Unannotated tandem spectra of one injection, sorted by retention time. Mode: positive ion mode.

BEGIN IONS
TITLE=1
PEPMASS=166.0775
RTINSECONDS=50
103.0548 30
120.0801 999
121.0840 63
149.0617 34
END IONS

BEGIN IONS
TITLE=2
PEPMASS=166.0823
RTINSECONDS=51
120.0805 917
121.0843 93
131.0464 39
149.0591 84
166.0861 999
END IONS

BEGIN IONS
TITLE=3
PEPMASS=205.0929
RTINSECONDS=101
132.0481 30
132.0777 38
141.0947 62
146.0615 61
169.1185 46
187.0881 35
188.0709 999
189.0723 145
205.0941 161
END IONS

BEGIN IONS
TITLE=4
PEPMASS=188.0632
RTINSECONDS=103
95.0906 456
105.9368 379
110.0711 749
119.0563 500
123.0839 689
141.0935 379
145.9539 258
146.0649 749
147.0637 430
159.9695 396
163.9405 680
169.0755 543
169.1230 422
173.0863 611
179.1045 999
END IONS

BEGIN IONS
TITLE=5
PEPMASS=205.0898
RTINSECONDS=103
144.0805 48
146.0594 143
188.0708 999
189.0724 147
205.0931 151
END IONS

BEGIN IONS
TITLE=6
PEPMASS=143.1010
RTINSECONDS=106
97.0966 245
115.0807 131
125.0622 221
125.0948 999
131.9680 153
END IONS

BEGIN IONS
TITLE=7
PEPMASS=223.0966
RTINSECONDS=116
86.0976 61
99.0474 58
123.0539 65
142.9682 64
173.1303 69
179.0679 44
200.9801 78
205.0806 73
223.0928 999
END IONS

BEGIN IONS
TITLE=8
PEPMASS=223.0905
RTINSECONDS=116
95.0911 680
101.9510 474
150.9367 763
173.1219 639
176.0909 566
182.9814 999
186.1273 453
189.1306 525
201.0437 639
201.1175 474
217.0414 412
END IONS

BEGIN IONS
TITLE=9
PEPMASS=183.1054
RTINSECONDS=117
83.0346 312
95.0487 287
97.9675 374
110.1083 102
113.9622 348
116.9303 61
125.0646 466
141.0849 200
141.9596 113
149.1039 108
159.9666 487
165.0899 999
166.0452 169
166.0891 379
END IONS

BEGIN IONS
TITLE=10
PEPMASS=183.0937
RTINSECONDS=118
93.0651 295
113.9646 246
123.0829 999
123.1124 289
124.9521 322
133.0295 464
137.0986 513
141.0916 202
141.9581 218
155.0805 415
155.1070 382
159.9654 715
160.9644 186
162.0605 98
165.0882 917
166.0967 306
167.1092 584
END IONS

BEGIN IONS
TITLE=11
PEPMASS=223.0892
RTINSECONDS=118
98.9380 16
99.0463 36
123.1143 57
178.1233 40
182.0273 37
186.9890 62
193.0478 28
205.0891 35
223.0918 999
END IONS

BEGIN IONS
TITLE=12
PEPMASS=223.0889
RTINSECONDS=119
169.0719 999
173.1268 793
181.0419 698
183.9723 603
205.0889 762
213.0847 651
END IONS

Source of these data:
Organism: Mus musculus
Instrument: maXis
Preparation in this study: Mouse samples and SA113 culture extracts (EtOAc/CHCl3 or MeOH) analysed by LC-MS on a maXis qTOF instrument.
This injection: group: G2
Project: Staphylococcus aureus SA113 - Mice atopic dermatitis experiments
